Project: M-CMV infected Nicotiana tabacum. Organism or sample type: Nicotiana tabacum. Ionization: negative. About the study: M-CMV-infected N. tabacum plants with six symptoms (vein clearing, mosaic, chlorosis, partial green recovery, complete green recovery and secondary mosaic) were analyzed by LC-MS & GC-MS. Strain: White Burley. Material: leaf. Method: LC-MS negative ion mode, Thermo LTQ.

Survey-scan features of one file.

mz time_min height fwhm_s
251.3 5.93 1.2e3 6
592.8 5.93 1.0e3 4
625.2 5.93 9.6e2 6
910.1 5.94 3.5e3 8
735.6 5.94 3.4e3 8
806.6 5.94 2.0e3 11
338.6 5.94 1.6e3 6
896.9 5.94 1.5e3 6
944.0 5.94 1.5e3 11
361.5 5.94 1.3e3 17
726.8 5.94 1.3e3 5
410.6 5.94 9.8e2 5
316.7 5.95 1.7e3 6
223.2 5.95 1.3e3 8
412.7 5.95 1.2e3 3
106.3 5.95 3.6e3 5
411.6 5.95 2.6e3 6
767.7 5.95 2.5e3 6
639.6 5.95 2.2e3 6
439.5 5.95 1.3e3 12
898.4 5.95 1.2e3 5
547.5 5.95 1.2e3 4
604.7 5.95 1.1e3 4
930.5 5.95 1.1e3 4
598.8 5.96 4.2e3 3
896.2 5.96 3.0e3 10
830.4 5.96 2.9e3 3
802.8 5.96 1.8e3 9
566.9 5.96 1.7e3 8
502.6 5.96 1.7e3 6
947.5 5.96 9.2e2 4
804.7 5.97 2.7e3 5
865.6 5.97 2.4e3 4
697.6 5.97 2.2e3 3
889.6 5.97 1.9e3 10
670.6 5.97 1.8e3 5
935.6 5.97 1.6e3 2
130.1 5.97 1.5e3 14
566.6 5.97 1.3e3 8
739.7 5.97 1.1e3 3
727.8 5.97 9.2e2 5
807.6 5.98 3.8e3 5
909.7 5.98 3.5e3 2
581.5 5.98 2.2e3 3
388.7 5.98 2.2e3 4
913.6 5.98 1.7e3 7
677.7 5.98 1.1e3 3
971.7 5.98 7.9e2 5
858.6 5.99 2.9e3 15
536.7 5.99 1.9e3 12
853.6 5.99 1.8e3 4
969.8 5.99 1.6e3 2
462.6 5.99 1.3e3 7
940.4 5.99 1.2e3 3
576.5 5.99 1.1e3 6
200.2 5.99 1.0e3 15
501.5 5.99 4.9e3 4
868.8 5.99 3.2e3 5
596.3 5.99 3.1e3 2
352.5 5.99 2.3e3 5
854.5 5.99 2.2e3 4
957.5 5.99 1.4e3 4
811.4 5.99 1.3e3 3
342.4 5.99 1.2e3 3
191.2 5.99 1.1e3 16
292.3 5.99 9.5e2 3
577.8 5.99 7.2e2 4
241.3 6.00 4.1e3 3
787.5 6.00 3.9e3 7
773.1 6.00 3.5e3 6
882.9 6.00 2.2e3 5
498.5 6.00 1.6e3 4
235.1 6.00 1.5e3 5
610.7 6.00 1.5e3 12
902.3 6.00 1.3e3 6
934.8 6.00 8.5e2 2
282.7 6.01 3.4e3 4
575.4 6.01 2.4e3 8
869.2 6.01 2.4e3 4
391.2 6.01 1.0e3 4
201.3 6.01 9.4e2 5
549.8 6.01 7.3e2 3
956.3 6.02 3.6e3 5
967.5 6.02 2.0e3 15
953.1 6.02 1.2e3 5
920.5 6.02 9.2e2 5
899.3 6.02 8.8e2 5
410.7 6.02 7.3e2 2
912.2 6.02 2.3e3 5
951.6 6.02 1.7e3 7
889.2 6.02 1.2e3 4
451.6 6.02 1.1e3 4
746.7 6.03 4.7e3 8
955.6 6.03 4.6e3 4
635.5 6.03 3.5e3 3
487.5 6.03 1.1e3 5
435.6 6.03 6.9e2 3
884.2 6.04 2.8e3 3
709.6 6.04 2.8e3 9
929.4 6.04 2.6e3 5
696.7 6.04 2.0e3 6
670.8 6.04 1.1e3 5
894.1 6.04 1.0e3 3
567.6 6.05 4.8e3 3
759.1 6.05 4.2e3 4
395.3 6.05 1.6e3 10
916.5 6.05 1.4e3 4
383.4 6.05 9.7e2 2
951.1 6.05 8.5e2 3
349.7 6.06 4.6e3 2
824.9 6.06 2.9e3 4
393.4 6.06 1.9e3 10
438.6 6.06 1.5e3 2
271.3 6.06 1.3e3 18
394.3 6.06 1.1e3 5
340.7 6.06 9.7e2 9
377.4 6.06 8.9e2 8
98.0 6.06 8.8e2 6
929.9 6.06 3.4e3 7
636.7 6.06 2.5e3 6
298.5 6.06 1.8e3 3
953.9 6.06 1.2e3 4
341.7 6.06 9.7e2 4
824.2 6.06 8.8e2 5
714.6 6.06 8.4e2 4
975.4 6.06 7.0e2 4
911.4 6.07 4.2e3 6
915.6 6.07 2.4e3 4
652.9 6.07 1.9e3 5
844.3 6.07 1.9e3 5
636.2 6.07 1.6e3 11
597.5 6.07 1.2e3 8
365.5 6.07 1.0e3 2
402.2 6.07 9.3e2 5
221.2 6.07 8.9e2 10
868.0 6.08 2.0e3 4
757.6 6.08 1.7e3 3
385.4 6.08 1.3e3 10
170.1 6.08 1.0e3 5
193.0 6.08 9.5e2 3
849.3 6.09 2.4e3 3
868.4 6.09 1.7e3 5
425.6 6.09 1.6e3 8
783.8 6.09 1.4e3 2
369.5 6.09 1.2e3 6
197.2 6.09 1.2e3 4
515.5 6.09 1.1e3 8
781.8 6.09 1.1e3 7
625.6 6.09 1.0e3 7
215.2 6.09 9.9e2 15
571.6 6.09 8.1e2 4
863.2 6.09 3.6e3 11
776.9 6.09 2.8e3 6
893.9 6.09 2.0e3 4
943.9 6.09 1.9e3 7
239.2 6.09 1.5e3 11
594.9 6.09 1.5e3 7
270.6 6.09 1.4e3 4
898.2 6.09 1.3e3 6
494.5 6.09 1.3e3 5
609.6 6.09 1.2e3 5
462.6 6.09 1.2e3 5
523.5 6.09 1.1e3 5
753.7 6.09 1.1e3 11
507.4 6.09 1.1e3 6
690.9 6.09 1.0e3 4
688.7 6.09 9.7e2 6
578.9 6.09 9.4e2 2
212.2 6.09 8.7e2 5
633.3 6.09 8.6e2 4
933.2 6.09 7.4e2 3
199.2 6.10 3.7e3 29
398.9 6.10 2.2e3 2
88.1 6.10 2.1e3 13
141.1 6.10 1.6e3 8
407.4 6.10 1.4e3 6
521.7 6.10 1.4e3 9
265.3 6.10 1.2e3 6
305.4 6.10 9.7e2 16
921.6 6.10 9.5e2 3
267.4 6.10 9.5e2 6
754.9 6.10 8.8e2 2
291.4 6.10 8.1e2 6
326.5 6.10 7.4e2 7
959.3 6.10 7.2e2 4
923.4 6.11 2.5e3 2
927.4 6.11 1.4e3 7
209.2 6.11 9.7e2 8
918.8 6.11 9.1e2 4
611.4 6.11 8.6e2 3
465.6 6.11 8.2e2 14
364.5 6.12 2.2e3 5
679.9 6.12 2.0e3 2
855.5 6.12 1.5e3 5
889.0 6.12 1.4e3 4
487.5 6.12 1.2e3 5
367.5 6.12 4.4e3 3
869.1 6.12 2.8e3 3
496.7 6.12 2.0e3 5
353.7 6.12 1.7e3 3
390.2 6.12 1.6e3 7
677.8 6.12 1.5e3 5
643.7 6.12 1.4e3 3
538.6 6.12 1.3e3 8
201.2 6.12 1.2e3 6
881.4 6.12 1.1e3 4
903.1 6.12 1.1e3 2
963.8 6.12 6.6e2 4
675.8 6.13 2.1e3 5
825.8 6.13 1.8e3 8
957.3 6.13 1.7e3 6
391.4 6.13 1.6e3 5
727.6 6.13 1.0e3 3
983.2 6.13 8.5e2 4
806.0 6.14 1.9e3 5
797.6 6.14 1.7e3 7
676.9 6.14 1.5e3 2
389.6 6.14 1.5e3 4
882.6 6.14 1.2e3 5
723.6 6.15 3.1e3 12
857.4 6.15 2.5e3 15
665.8 6.15 2.2e3 9
941.8 6.15 1.9e3 10
651.9 6.15 1.9e3 6
324.5 6.15 1.6e3 2
696.8 6.15 1.6e3 4
854.6 6.15 1.5e3 3
899.2 6.15 1.3e3 3
577.4 6.15 1.3e3 9
766.6 6.15 1.1e3 5
591.6 6.15 1.0e3 8
383.5 6.15 9.5e2 5
237.2 6.15 9.3e2 4
910.0 6.15 3.4e3 2
681.7 6.15 3.1e3 8
924.2 6.15 1.9e3 3
435.5 6.15 1.7e3 3
553.5 6.15 1.5e3 2
633.5 6.15 1.4e3 4
506.6 6.15 1.3e3 4
802.8 6.15 1.2e3 11
808.7 6.15 1.2e3 4
579.6 6.15 1.0e3 4
630.8 6.15 9.1e2 3
270.3 6.15 9.0e2 4
565.8 6.15 8.3e2 8
623.5 6.15 6.4e2 5
637.1 6.16 3.3e3 8
144.3 6.16 2.7e3 3
634.6 6.16 2.2e3 8
722.8 6.16 1.2e3 4
879.1 6.16 1.2e3 4
934.9 6.16 1.2e3 4
587.6 6.16 1.1e3 6
440.6 6.16 1.0e3 3
732.8 6.17 3.7e3 14
853.7 6.17 2.6e3 5
642.7 6.17 2.5e3 9
337.5 6.17 2.3e3 3
638.5 6.17 2.3e3 5
399.2 6.17 2.2e3 7
773.1 6.17 2.1e3 4
397.9 6.17 2.0e3 3
225.1 6.17 1.9e3 5
898.6 6.17 1.6e3 5
139.1 6.17 1.3e3 10
781.7 6.17 1.2e3 4
987.9 6.17 1.2e3 6
478.6 6.17 1.1e3 9
936.9 6.18 4.8e3 3
870.9 6.18 3.1e3 4
562.7 6.18 2.9e3 16
354.7 6.18 2.4e3 5
295.5 6.18 1.2e3 8
704.8 6.18 1.1e3 4
631.6 6.18 9.3e2 2
233.3 6.18 7.2e2 8
335.4 6.18 5.8e2 7
735.7 6.18 2.9e3 3
805.5 6.18 2.5e3 4
358.4 6.18 2.4e3 4
282.5 6.18 1.9e3 9
905.2 6.18 1.7e3 3
957.8 6.18 1.5e3 5
649.8 6.18 1.5e3 2
578.8 6.18 1.2e3 2
866.4 6.18 1.2e3 3
909.2 6.18 1.1e3 3
501.4 6.18 1.0e3 5
823.6 6.18 1.0e3 2
308.4 6.18 1.0e3 2
402.0 6.18 9.0e2 9
799.6 6.18 8.4e2 6
692.1 6.18 7.3e2 5
916.3 6.18 7.3e2 4
452.6 6.18 6.4e2 4
981.7 6.18 5.5e2 3
635.0 6.19 4.2e3 9
607.3 6.19 2.2e3 9
621.2 6.19 8.4e2 4
453.6 6.19 7.2e2 4
684.8 6.19 5.0e2 6
182.2 6.20 2.7e3 12
637.6 6.20 2.6e3 4
398.5 6.20 1.8e3 9
877.8 6.20 1.8e3 4
653.2 6.20 1.7e3 6
797.9 6.20 1.5e3 5
851.6 6.20 1.0e3 2
835.7 6.21 3.9e3 4
355.1 6.21 3.0e3 4
867.6 6.21 3.0e3 3
644.6 6.21 3.0e3 4
451.6 6.21 2.8e3 3
725.7 6.21 2.7e3 6
656.8 6.21 1.6e3 3
625.5 6.21 1.6e3 4
387.3 6.21 1.1e3 4
864.2 6.21 1.0e3 5
771.8 6.21 9.6e2 4
425.4 6.21 9.3e2 4
491.5 6.21 7.3e2 3
776.9 6.21 4.5e3 2
389.1 6.21 3.8e3 6
888.7 6.21 3.3e3 4
85.1 6.21 2.3e3 16
396.3 6.21 2.3e3 7
610.8 6.21 2.0e3 4
754.9 6.21 1.7e3 4
767.7 6.21 1.4e3 5
395.1 6.21 1.2e3 5
769.9 6.21 1.2e3 6
264.3 6.21 1.2e3 3
365.5 6.21 1.1e3 4
728.7 6.21 1.0e3 4
434.5 6.21 7.0e2 4
733.8 6.22 4.0e3 2
849.4 6.22 3.5e3 5
921.2 6.22 3.4e3 2
391.2 6.22 3.4e3 4
715.7 6.22 2.9e3 3
744.0 6.22 2.7e3 3
349.3 6.22 2.6e3 4
153.1 6.22 2.6e3 3
803.7 6.22 2.5e3 20
381.3 6.22 2.3e3 3
896.5 6.22 2.3e3 4
731.0 6.22 2.1e3 3
780.7 6.22 2.1e3 4
784.7 6.22 2.0e3 2
924.7 6.22 1.8e3 4
729.8 6.22 1.8e3 4
952.7 6.22 1.6e3 6
231.1 6.22 1.5e3 6
382.5 6.22 1.4e3 3
769.5 6.22 1.4e3 4
801.6 6.22 1.4e3 3
585.3 6.22 1.2e3 3
826.6 6.22 9.2e2 4
307.4 6.22 8.5e2 4
474.4 6.22 8.1e2 5
954.3 6.22 7.3e2 3
529.7 6.22 6.1e2 5
740.7 6.23 3.6e3 3
830.0 6.23 3.2e3 4
714.7 6.23 3.1e3 4
708.8 6.23 2.7e3 8
697.6 6.23 2.6e3 4
367.4 6.23 2.5e3 3
495.5 6.23 2.3e3 4
664.8 6.23 1.9e3 3
936.5 6.23 1.9e3 4
174.1 6.23 1.8e3 3
778.3 6.23 1.8e3 3
493.6 6.23 1.7e3 3
882.5 6.23 1.6e3 4
406.3 6.23 1.6e3 4
946.9 6.23 1.5e3 3
369.5 6.23 1.3e3 3
945.4 6.23 1.3e3 5
691.5 6.23 1.0e3 2
783.2 6.23 1.0e3 2
494.5 6.23 9.7e2 4
809.5 6.23 8.3e2 4
929.6 6.24 3.8e3 6
822.4 6.24 3.0e3 4
805.8 6.24 2.7e3 2
724.6 6.24 2.6e3 9
883.4 6.24 2.5e3 9
643.5 6.24 2.4e3 2
813.7 6.24 2.4e3 4
698.8 6.24 2.3e3 3
721.6 6.24 1.8e3 3
855.8 6.24 1.7e3 5
400.3 6.24 1.5e3 7
128.2 6.24 1.3e3 4
923.6 6.24 1.1e3 3
771.1 6.24 1.1e3 4
314.5 6.24 1.0e3 4
930.3 6.24 4.1e3 4
